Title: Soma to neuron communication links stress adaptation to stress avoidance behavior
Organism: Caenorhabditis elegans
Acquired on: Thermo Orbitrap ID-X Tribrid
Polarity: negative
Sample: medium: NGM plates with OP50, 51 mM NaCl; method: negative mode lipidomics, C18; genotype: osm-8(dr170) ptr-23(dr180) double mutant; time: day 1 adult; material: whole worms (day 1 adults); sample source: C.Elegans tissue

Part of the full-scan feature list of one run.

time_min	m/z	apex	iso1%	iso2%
18.00	1000.727	1.7e5	-	-
18.00	774.601	9.7e4	-	-
18.00	327.218	7.3e4	-	-
18.00	309.171	6.2e4	-	-
18.00	470.188	5.8e4	-	-
18.00	515.250	5.3e4	-	-
18.00	314.010	5.0e4	-	-
18.00	452.177	4.8e4	-	-
18.00	498.219	4.8e4	-	-
18.00	408.151	4.7e4	-	-
18.02	257.240	5.4e4	-	-
18.05	787.376	8.9e4	63	-
18.08	935.743	1.4e5	78	-
18.08	299.259	5.2e4	-	-
18.10	796.667	1.9e5	-	-
18.10	978.752	1.3e5	74	-
18.10	299.223	7.0e4	-	-
18.10	311.259	6.5e4	-	-
18.10	332.143	5.8e4	-	-
18.10	427.306	5.3e4	-	-
18.10	297.207	5.2e4	-	-
18.13	708.587	7.7e4	-	-
18.13	271.228	7.0e4	-	-
18.13	311.295	6.9e4	-	-
18.13	429.176	5.2e4	-	-
18.13	545.297	4.9e4	-	-
18.13	388.205	4.5e4	-	-
18.15	385.187	1.0e5	-	-
18.15	313.202	7.3e4	-	-
18.15	399.166	6.8e4	-	-
18.15	329.197	6.2e4	-	-
18.15	393.213	5.8e4	-	-
18.15	413.291	5.0e4	-	-
18.15	339.181	4.9e4	-	-
18.15	559.312	4.8e4	-	-
18.15	270.252	4.8e4	-	-
18.15	437.239	4.6e4	-	-
18.18	736.646	3.6e5	52	-
18.18	663.557	2.7e5	-	-
18.18	768.581	2.5e5	-	-
18.18	608.598	2.5e5	-	-
18.18	718.612	2.4e5	-	-
18.18	882.619	2.0e5	-	-
18.18	903.688	8.7e4	-	-
18.18	385.314	7.1e4	-	-
18.18	399.275	6.7e4	-	-
18.20	770.606	9.3e4	72	-
18.20	387.239	5.9e4	-	-
18.23	655.551	3.6e5	-	-
18.23	894.369	2.6e5	-	-
18.23	1003.755	2.3e5	30	-
18.23	952.736	9.4e4	-	-
18.23	299.006	8.0e4	-	-
18.23	491.286	4.9e4	-	-
18.25	297.047	2.0e5	-	-
18.25	416.022	9.2e4	-	-
18.25	303.108	8.1e4	-	-
18.25	395.192	8.1e4	-	-
18.25	317.977	7.3e4	-	-
18.25	335.171	7.1e4	-	-
18.25	297.171	5.9e4	-	-
18.25	481.229	5.4e4	-	-
18.28	934.880	3.9e5	72	-
18.28	906.848	3.8e5	57	-
18.28	917.731	3.8e5	63	-
18.28	620.597	3.6e5	-	-
18.28	932.739	2.2e5	-	-
18.28	738.624	2.1e5	-	-
18.28	740.640	2.1e5	-	-
18.28	808.598	1.4e5	-	-
18.28	866.707	1.4e5	-	-
18.28	271.155	1.2e5	-	-
18.28	454.193	8.8e4	-	-
18.28	875.720	8.8e4	-	-
18.28	301.202	8.5e4	-	-
18.28	549.292	7.5e4	-	-
18.28	443.192	7.4e4	-	-
18.28	325.129	6.0e4	-	-
18.28	349.186	5.1e4	-	-
18.30	714.653	3.7e5	-	-
18.30	742.619	2.8e5	48	-
18.30	780.581	2.5e5	-	-
18.30	874.634	2.1e5	-	-
18.30	656.575	2.0e5	-	-
18.30	734.640	2.0e5	-	-
18.30	739.620	1.9e5	72	-
18.30	1334.244	1.5e5	-	-
18.30	363.166	1.1e5	-	-
18.30	769.692	1.0e5	-	-
18.30	465.234	9.3e4	-	-
18.30	768.636	9.3e4	-	-
18.30	403.161	7.1e4	-	-
18.30	494.224	6.1e4	-	-
18.30	280.236	6.0e4	-	-
18.30	294.179	5.6e4	-	-
18.33	782.658	1.3e5	-	-
18.33	383.207	6.2e4	-	-
18.33	547.312	4.8e4	-	-
18.35	824.660	3.8e5	76	-
18.35	804.671	2.5e5	-	-
18.35	840.690	2.4e5	-	-
18.35	796.628	1.8e5	-	-
18.35	758.579	1.3e5	-	-
18.35	529.462	6.0e4	-	-
18.38	887.721	4.0e5	55	14
18.38	982.716	2.1e5	-	-
18.38	903.688	1.6e5	-	-
18.38	765.660	1.3e5	67	-
18.41	708.614	1.7e5	-	-
18.43	826.632	1.4e5	43	-
18.46	932.740	2.0e5	62	-
18.46	966.752	1.6e5	62	22
18.46	1016.768	1.2e5	-	-
18.51	1004.767	7.0e4	-	-
18.51	283.256	6.4e4	-	-
18.51	274.138	5.4e4	-	-
18.51	313.202	5.0e4	-	-
18.53	771.478	3.1e5	70	-
18.53	992.767	9.9e4	49	-
18.53	949.758	8.6e4	-	-
18.53	261.098	8.3e4	-	-
18.53	623.573	8.1e4	-	-
18.53	373.150	7.4e4	-	-
18.53	493.229	7.4e4	-	-
18.53	758.972	6.8e4	-	-
18.53	507.245	6.1e4	-	-
18.53	383.171	6.1e4	-	-
18.53	457.280	6.0e4	-	-
18.53	369.264	5.6e4	-	-
18.53	429.176	5.5e4	-	-
18.53	327.109	5.0e4	-	-
18.53	314.010	4.8e4	-	-
18.53	299.223	4.8e4	-	-
18.53	397.223	4.8e4	-	-
18.53	441.285	4.8e4	-	-
18.53	447.187	4.7e4	-	-
18.56	707.583	3.2e5	51	18
18.56	876.647	2.0e5	70	-
18.56	327.254	1.0e5	-	-
18.56	377.218	7.3e4	-	-
18.56	329.197	6.6e4	-	-
18.56	339.145	6.1e4	-	-
18.56	457.208	6.1e4	-	-
18.56	403.270	5.9e4	-	-
18.56	289.030	5.8e4	-	-
18.56	334.159	5.7e4	-	-
18.56	501.270	5.5e4	-	-
18.56	468.281	5.5e4	-	-
18.56	339.181	5.3e4	-	-
18.56	375.239	5.3e4	-	-
18.56	475.291	5.3e4	-	-
18.56	487.291	5.1e4	-	-
18.56	353.269	5.0e4	-	-
18.56	561.291	5.0e4	-	-
18.56	391.233	5.0e4	-	-
18.56	470.188	4.9e4	-	-
18.56	441.322	4.7e4	-	-
18.56	302.169	4.5e4	-	-
18.56	393.176	4.5e4	-	-
18.56	591.339	4.4e4	-	-
18.58	778.617	2.3e5	-	-
18.58	986.757	2.0e5	-	-
18.58	547.276	6.9e4	-	-
18.58	371.280	6.8e4	-	-
18.58	343.249	5.9e4	-	-
18.58	418.216	5.1e4	-	-
18.58	346.159	4.8e4	-	-
18.58	325.275	4.6e4	-	-
18.58	677.572	4.5e4	-	-
18.58	591.302	4.5e4	-	-
18.61	453.234	5.1e4	-	-
18.61	535.312	4.8e4	-	-
18.63	980.768	2.5e5	66	-
18.63	297.047	1.9e5	-	-
18.66	954.752	1.8e5	63	-
18.66	901.737	1.1e5	-	-
18.66	817.655	8.0e4	-	-
18.68	715.620	2.6e5	-	-
18.68	652.624	2.1e5	-	-
18.71	1012.773	1.1e5	-	-
18.71	399.238	8.0e4	-	-
18.71	1493.949	5.0e4	103	-
18.71	436.182	4.9e4	-	-
18.71	455.228	4.8e4	-	-
18.74	778.617	3.9e5	-	-
18.74	756.651	3.9e5	-	-
18.74	710.630	3.1e5	-	-
18.74	776.637	2.3e5	-	-
18.74	810.683	2.0e5	-	-
18.74	814.584	1.4e5	-	-
18.74	349.150	6.6e4	-	-
18.74	529.302	5.3e4	-	-
18.74	316.148	5.2e4	-	-
18.74	413.327	4.8e4	-	-
18.76	670.591	4.0e5	50	36
18.76	814.632	3.8e5	38	-
18.76	680.619	2.0e5	-	-
18.76	988.772	7.3e4	-	-
18.76	413.254	5.8e4	-	-
18.76	359.244	5.4e4	-	-
18.76	455.338	5.0e4	-	-
18.76	332.143	4.6e4	-	-
18.76	485.275	4.5e4	-	-
18.79	838.675	3.5e5	50	-
18.79	347.207	4.9e4	-	-
18.81	856.633	3.3e5	70	-
18.81	1028.768	3.3e5	57	-
18.81	651.557	2.2e5	-	-
18.81	818.687	2.0e5	-	-
18.81	810.644	1.4e5	-	-
18.81	759.478	1.2e5	105	-
18.81	721.598	9.6e4	-	-
18.81	890.663	8.5e4	-	-
18.84	1002.752	1.7e5	83	-
18.84	980.767	1.5e5	-	-
18.84	1006.783	8.7e4	75	-
18.84	285.098	6.6e4	-	-
18.86	968.767	2.1e5	48	-
18.86	695.583	1.7e5	40	-
18.86	946.756	1.1e5	-	-
18.86	648.593	7.8e4	-	-
18.91	1030.782	1.9e5	-	-
18.94	772.486	2.7e5	121	-
18.99	800.676	3.3e5	-	-
19.01	741.679	2.1e5	-	-
19.01	828.648	9.8e4	81	-
19.01	434.211	5.6e4	-	-
19.01	509.260	4.4e4	-	-
19.04	665.572	4.1e5	42	-
19.04	773.662	3.1e5	-	-
19.04	1016.768	3.0e5	69	-
19.04	711.669	2.7e5	-	-
19.04	746.643	1.6e5	-	-
19.04	853.693	5.7e4	-	-
19.07	709.599	9.2e4	-	-
19.07	1004.767	6.6e4	90	-
19.07	397.332	4.9e4	-	-
19.07	521.260	4.7e4	-	-
19.07	371.244	4.5e4	-	-
19.07	411.348	4.5e4	-	-
19.09	811.703	3.6e5	72	-
19.09	699.625	3.2e5	-	-
19.09	994.783	3.0e5	73	-
19.09	798.394	2.1e5	-	-
19.09	261.134	7.7e4	-	-
19.09	1495.964	7.3e4	92	-
19.09	1020.798	6.8e4	-	-
19.09	487.218	4.9e4	-	-
19.09	397.223	4.7e4	-	-
19.09	309.280	4.6e4	-	-
19.09	418.216	4.6e4	-	-
19.09	305.124	4.5e4	-	-
19.12	884.454	3.7e5	-	-
19.12	387.026	9.8e4	-	-
19.12	385.223	6.8e4	-	-
19.12	470.188	5.0e4	-	-
19.12	257.212	4.6e4	-	-
19.14	800.677	3.5e5	61	-
19.14	792.632	2.0e5	-	-
19.14	968.767	1.5e5	-	-
19.14	397.186	7.5e4	-	-
19.14	421.244	5.4e4	-	-
19.17	711.625	4.0e5	-	-
19.17	852.690	1.2e5	-	-
19.17	783.635	7.9e4	-	-
19.17	272.122	6.0e4	-	-
19.17	360.174	4.9e4	-	-
19.17	330.164	4.6e4	-	-
19.17	341.124	4.6e4	-	-
19.17	413.291	4.6e4	-	-
19.17	529.265	4.5e4	-	-
19.17	367.285	4.4e4	-	-
19.19	773.662	2.8e5	58	-
19.19	964.773	2.6e5	56	-
19.19	431.265	4.7e4	-	-
19.19	415.270	4.4e4	-	-
19.22	854.663	1.9e5	55	-
19.22	760.486	1.3e5	94	-
19.22	990.788	9.7e4	65	-
19.22	388.206	4.6e4	-	-
19.24	1014.788	9.2e4	-	-
19.24	992.767	6.5e4	74	-
19.29	1008.798	1.9e5	64	-
19.29	297.047	1.4e5	-	-
19.29	954.751	7.3e4	85	-
19.32	773.494	2.5e5	114	-
19.32	982.783	2.3e5	62	-
19.35	966.788	3.0e5	51	-
19.35	952.773	1.0e5	-	-
19.35	353.160	4.8e4	-	-
19.35	325.129	4.7e4	-	-
19.37	825.681	1.1e5	-	-
19.37	311.223	8.0e4	-	-
19.37	517.302	5.9e4	-	-
19.40	1006.783	2.4e5	65	-
19.40	931.759	8.6e4	53	-
19.42	980.767	1.4e5	59	-
19.42	868.679	1.1e5	-	-
19.42	427.233	4.6e4	-	-
19.42	383.244	4.5e4	-	-
19.45	505.229	5.1e4	-	-
19.45	341.269	5.1e4	-	-
19.45	531.244	5.0e4	-	-
19.47	953.776	8.1e4	-	-
19.47	1018.783	7.7e4	63	-
19.47	260.122	7.0e4	-	-
19.47	359.135	5.4e4	-	-
19.47	1497.979	5.4e4	113	-
19.47	258.023	5.3e4	-	-
19.47	289.093	4.7e4	-	-
19.50	978.788	1.4e5	63	-
19.50	680.655	1.2e5	-	-
19.50	403.270	4.6e4	-	-
19.55	787.677	2.3e5	-	-
19.55	725.641	1.7e5	48	-
19.55	297.047	1.5e5	-	-
19.55	842.663	1.3e5	52	-
19.55	761.493	1.3e5	90	-
19.55	327.145	1.1e5	-	-
19.55	698.622	6.6e4	-	-
19.55	385.150	5.2e4	-	-
19.57	980.804	2.3e5	63	-
19.60	679.588	1.1e5	-	-
19.60	945.775	6.5e4	77	-
19.62	954.788	1.6e5	59	-
19.62	723.614	1.3e5	-	-
19.62	441.322	4.5e4	-	-
19.65	355.212	4.8e4	-	-
19.67	994.783	3.6e5	65	-
19.67	1022.814	1.6e5	66	-
19.67	774.501	1.6e5	95	-
19.70	856.679	2.9e5	63	-
19.70	766.692	1.7e5	-	-
19.70	968.767	1.4e5	59	-
19.70	583.513	9.7e4	-	-
19.73	798.719	3.4e5	46	-
19.73	493.499	3.3e5	32	-
19.73	992.804	2.5e5	61	-
19.75	1044.799	6.7e4	-	-
19.75	933.775	5.2e4	-	-
19.78	313.078	3.5e5	-	-
19.78	297.047	1.5e5	-	-
19.78	1020.799	1.4e5	62	-
19.78	737.630	1.0e5	56	-
19.78	283.274	5.5e4	-	-
19.78	295.119	4.7e4	-	-
19.80	950.431	3.7e5	58	-
19.80	754.693	3.4e5	63	-
19.80	417.322	1.4e5	-	-
19.80	283.228	8.2e4	-	-
19.80	315.109	5.8e4	-	-
19.83	768.708	4.1e5	56	-
19.83	355.249	4.9e4	-	-
19.85	994.819	2.2e5	70	-
19.85	980.804	2.1e5	76	-
19.85	870.694	8.1e4	85	-
19.85	283.255	6.7e4	-	-
19.85	1033.802	6.2e4	-	-
19.88	371.244	5.6e4	-	-
19.88	366.270	4.5e4	-	-
19.90	299.202	7.1e4	-	-
19.90	283.255	5.0e4	-	-
19.93	313.078	3.5e5	-	-
19.93	1006.819	2.5e5	45	-
19.93	297.047	1.5e5	-	-
19.93	959.790	7.7e4	76	-
19.93	931.760	5.9e4	-	-
19.93	1036.828	5.3e4	-	-
19.95	996.798	2.7e5	71	28
19.95	798.718	1.9e5	57	-
19.95	277.181	1.4e5	-	-
19.95	982.818	1.3e5	58	-
19.95	256.200	5.3e4	-	-
19.95	283.274	5.3e4	-	-
19.95	971.788	4.9e4	-	-
19.95	970.781	4.9e4	-	-
19.98	369.283	1.3e5	-	-
19.98	783.727	7.9e4	-	-
19.98	299.259	6.5e4	-	-
20.00	465.307	3.9e5	29	-
20.00	365.267	2.0e5	-	-
20.00	391.288	8.3e4	-	-
20.00	1034.814	7.0e4	77	-
20.03	1008.834	1.9e5	85	-
20.03	768.708	1.8e5	61	-
20.03	311.295	1.0e5	24	-
20.03	257.176	6.9e4	-	-
20.03	623.573	5.2e4	-	-
20.06	947.791	7.8e4	-	-
20.06	399.330	5.1e4	-	-
20.06	270.252	4.6e4	-	-
20.06	973.806	4.5e4	-	-
20.08	1022.814	3.4e5	63	26
20.08	1016.804	1.5e5	71	-
20.08	369.301	8.6e4	-	-
20.08	777.591	5.2e4	-	-
20.08	595.542	4.9e4	-	-
20.11	521.530	8.8e4	-	-
20.11	385.314	8.0e4	-	-
20.11	966.788	5.1e4	-	-
